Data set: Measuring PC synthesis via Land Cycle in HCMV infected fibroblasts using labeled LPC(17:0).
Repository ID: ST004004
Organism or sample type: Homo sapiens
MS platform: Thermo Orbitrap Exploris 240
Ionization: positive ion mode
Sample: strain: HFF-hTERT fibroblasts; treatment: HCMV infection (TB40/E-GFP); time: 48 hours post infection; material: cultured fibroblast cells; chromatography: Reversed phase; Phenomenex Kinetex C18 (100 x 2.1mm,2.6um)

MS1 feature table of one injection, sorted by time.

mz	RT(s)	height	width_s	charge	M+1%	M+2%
639.8994	1599	5.2e4	4	-	-	-
617.8862	1599	3.9e4	9	-	-	-
297.0824	1599	3.7e4	26	-	-	-
773.2747	1599	2.4e4	14	-	-	-
470.3686	1599	4.4e4	12	-	-	-
628.3843	1599	3.1e4	12	-	-	-
232.0582	1599	2.8e4	9	-	-	-
760.4632	1600	5.6e4	8	1	68	-
399.2507	1600	5.1e4	14	-	-	-
291.1954	1600	3.8e4	8	-	-	-
683.9253	1600	3.6e4	5	-	-	-
321.2275	1600	3.2e4	11	-	-	-
415.2115	1600	2.9e4	28	-	-	-
426.3426	1600	2.8e4	18	-	-	-
610.4103	1601	5.6e4	15	1	39	-
573.8599	1601	5.1e4	6	-	-	-
716.4369	1601	4.5e4	13	-	-	-
672.4107	1601	4.2e4	9	1	53	-
661.4104	1601	4.1e4	12	2	57	-
330.3367	1601	4.0e4	14	-	-	-
228.2322	1601	3.9e4	12	-	-	-
335.2793	1601	3.7e4	25	-	-	-
631.4821	1601	3.5e4	12	-	-	-
579.2715	1601	3.2e4	12	-	-	-
658.4103	1601	2.9e4	8	-	-	-
382.3163	1601	2.7e4	18	-	-	-
402.3579	1601	2.5e4	14	-	-	-
762.5571	1601	2.4e4	4	-	-	-
462.2656	1601	2.4e4	28	-	-	-
617.3848	1601	5.8e4	7	-	-	-
385.1786	1601	5.3e4	14	-	-	-
718.5312	1601	4.9e4	13	-	-	-
1040.6303	1601	4.3e4	7	-	-	-
356.3523	1601	2.5e4	14	-	-	-
574.3162	1602	6.2e4	16	1	50	-
996.6041	1602	5.4e4	12	1	48	-
639.3977	1602	5.1e4	6	-	-	-
546.3998	1602	4.8e4	17	-	-	-
688.5207	1602	4.8e4	10	-	-	-
675.5083	1602	4.7e4	11	-	-	-
678.4787	1602	4.4e4	15	-	-	-
767.4129	1602	3.6e4	15	-	-	-
573.3585	1602	4.8e4	8	-	-	-
763.4607	1602	3.3e4	8	-	-	-
485.3877	1602	3.0e4	25	-	-	-
507.3183	1602	2.9e4	6	-	-	-
766.5314	1602	2.8e4	12	-	-	-
441.3616	1602	2.6e4	8	-	-	-
529.3319	1603	4.7e4	6	2	61	-
551.8468	1603	4.1e4	10	2	69	-
645.4980	1603	2.9e4	13	-	-	-
722.5054	1604	3.6e4	11	-	-	-
498.3794	1604	3.3e4	14	-	-	-
1085.6610	1604	2.5e4	5	-	-	-
396.3320	1604	6.0e4	17	-	-	-
634.4525	1604	4.6e4	8	-	-	-
707.3558	1604	4.2e4	6	-	-	-
746.5627	1604	3.9e4	11	-	-	-
349.2589	1604	3.3e4	30	-	-	-
352.3057	1604	3.1e4	22	-	-	-
227.0222	1604	2.5e4	20	-	-	-
590.4261	1605	3.6e4	13	-	-	-
405.2102	1606	4.0e4	6	-	-	-
467.2212	1606	2.5e4	4	-	-	-
702.5364	1606	5.7e4	12	1	54	-
519.2610	1606	5.7e4	10	-	-	-
644.4942	1606	5.3e4	17	-	-	-
762.4583	1606	5.2e4	9	-	-	-
820.4994	1606	5.2e4	10	1	62	-
615.4873	1606	5.2e4	15	-	-	-
716.5517	1606	4.8e4	11	-	-	-
430.2587	1606	4.3e4	11	-	-	-
499.4034	1606	4.2e4	13	-	-	-
313.1435	1606	3.7e4	18	-	-	-
527.4347	1607	5.5e4	12	-	-	-
363.1720	1607	4.5e4	9	-	-	-
659.5136	1607	4.0e4	8	-	-	-
776.4734	1607	3.7e4	15	-	-	-
329.1595	1607	3.5e4	18	-	-	-
439.3823	1607	3.2e4	16	-	-	-
425.3631	1607	5.9e4	3	-	-	-
349.2949	1607	4.3e4	22	-	-	-
663.4534	1607	3.0e4	8	-	-	-
763.2192	1607	2.5e4	16	-	-	-
359.3713	1608	5.3e4	7	-	-	-
495.2714	1608	3.3e4	9	-	-	-
236.1726	1608	3.2e4	16	-	-	-
424.8968	1608	3.1e4	42	-	-	-
576.4175	1609	4.9e4	8	1	58	-
419.2341	1609	4.2e4	6	-	-	-
777.4776	1609	4.2e4	5	-	-	-
698.6294	1609	2.7e4	11	-	-	-
410.3476	1609	6.1e4	18	-	-	-
490.3163	1609	4.3e4	17	1	44	-
671.5319	1609	4.2e4	7	-	-	-
366.3214	1609	3.8e4	15	-	-	-
420.2374	1609	2.6e4	4	-	-	-
493.3271	1609	2.4e4	8	-	-	-
760.5795	1610	2.8e4	7	-	-	-
424.3633	1611	5.3e4	13	-	-	-
643.5705	1611	3.9e4	8	-	-	-
291.2530	1611	3.7e4	20	-	-	-
210.1206	1611	3.2e4	21	-	-	-
513.4190	1611	3.0e4	9	-	-	-
543.2714	1611	2.8e4	8	-	-	-
492.4242	1611	2.6e4	9	-	-	-
369.1246	1611	2.5e4	15	-	-	-
356.0699	1611	2.5e4	25	-	-	-
673.5292	1611	2.8e4	12	-	-	-
380.3370	1611	2.6e4	9	-	-	-
519.1387	1611	2.4e4	8	-	-	-
571.4609	1612	5.4e4	3	-	-	-
396.3472	1612	5.0e4	20	-	-	-
307.2245	1612	3.2e4	7	-	-	-
601.4398	1612	2.6e4	6	-	-	-
623.4516	1612	2.5e4	4	-	-	-
541.4502	1612	3.8e4	13	-	-	-
538.3159	1612	3.8e4	6	-	-	-
314.3418	1612	3.6e4	8	-	-	-
629.5028	1612	3.2e4	14	-	-	-
732.4467	1612	3.2e4	12	-	-	-
688.4208	1612	3.0e4	8	-	-	-
554.1756	1612	3.0e4	8	-	-	-
672.5261	1613	5.5e4	10	-	-	-
614.1805	1613	2.9e4	79	-	-	-
359.0285	1613	2.7e4	18	-	-	-
305.2687	1613	2.6e4	23	-	-	-
278.8931	1614	3.3e4	40	-	-	-
521.3665	1614	2.9e4	51	-	-	-
429.1455	1615	3.1e4	5	-	-	-
420.3322	1616	4.3e4	8	-	-	-
445.1197	1616	3.2e4	46	-	-	-
394.3530	1617	4.8e4	15	-	-	-
503.1075	1617	4.0e4	10	-	-	-
377.3262	1617	3.5e4	18	-	-	-
681.4945	1617	2.8e4	7	2	120	-
659.4817	1618	4.4e4	4	-	-	-
225.1962	1618	3.2e4	79	-	-	-
728.5285	1618	2.7e4	4	-	-	-
637.9699	1619	2.8e4	6	-	-	-
606.4675	1619	2.6e4	4	-	-	-
906.2595	1619	4.3e4	36	-	-	-
627.2349	1619	3.3e4	45	-	-	-
628.1950	1620	5.5e4	5	1	61	62
659.9829	1620	2.7e4	4	-	-	-
429.1455	1620	2.5e4	3	-	-	-
314.3055	1620	2.4e4	5	-	-	-
372.3472	1621	5.9e4	15	1	27	-
637.4682	1621	4.0e4	7	-	-	-
314.2772	1621	3.5e4	13	-	-	-
511.5194	1621	3.4e4	16	-	-	-
420.2189	1621	2.7e4	28	-	-	-
356.9097	1621	2.4e4	4	-	-	-
429.0887	1621	4.9e4	59	-	-	-
421.3482	1621	3.1e4	9	-	-	-
401.2446	1621	2.6e4	6	-	-	-
394.3297	1621	2.4e4	3	-	-	-
516.4623	1621	2.4e4	8	-	-	-
593.4419	1622	6.2e4	6	2	58	-
538.1629	1622	4.6e4	11	-	-	-
233.0547	1622	2.9e4	19	-	-	-
370.3033	1622	2.8e4	13	-	-	-
694.5375	1622	2.8e4	4	-	-	-
312.3261	1622	2.8e4	4	-	-	-
449.2728	1622	2.5e4	9	-	-	-
571.4289	1623	3.7e4	8	2	81	-
409.2924	1623	3.1e4	9	-	-	-
461.3089	1623	2.4e4	4	-	-	-
217.1070	1623	2.4e4	44	-	-	-
374.3630	1623	2.4e4	20	-	-	-
550.3525	1623	5.1e4	33	-	-	-
408.3684	1623	4.8e4	14	-	-	-
381.3557	1623	2.9e4	10	-	-	-
243.1956	1623	2.8e4	13	-	-	-
539.5509	1624	3.2e4	8	-	-	-
462.2655	1624	2.6e4	27	-	-	-
549.4159	1624	3.2e4	8	-	-	-
203.9906	1624	2.7e4	8	-	-	-
384.3472	1624	2.6e4	8	-	-	-
270.2792	1626	4.2e4	20	-	-	-
204.9869	1626	2.5e4	24	-	-	-
209.2012	1626	3.1e4	10	-	-	-
698.6296	1627	3.7e4	13	-	-	-
356.9093	1627	2.6e4	8	-	-	-
327.0781	1627	2.6e4	24	-	-	-
283.2631	1628	3.8e4	16	-	-	-
512.2641	1628	2.6e4	26	-	-	-
485.4674	1628	2.5e4	11	-	-	-
419.2428	1629	5.9e4	22	-	-	-
415.2116	1629	3.3e4	4	-	-	-
420.2188	1629	2.5e4	11	-	-	-
490.3160	1629	2.4e4	11	-	-	-
427.2839	1630	3.7e4	12	-	-	-
516.3319	1630	3.2e4	33	-	-	-
398.3347	1630	2.9e4	32	-	-	-
689.1992	1630	2.5e4	35	-	-	-
551.2178	1631	2.8e4	7	-	-	-
428.1760	1631	2.7e4	67	-	-	-
646.4734	1631	2.5e4	8	-	-	-
225.0430	1632	4.0e4	4	-	-	-
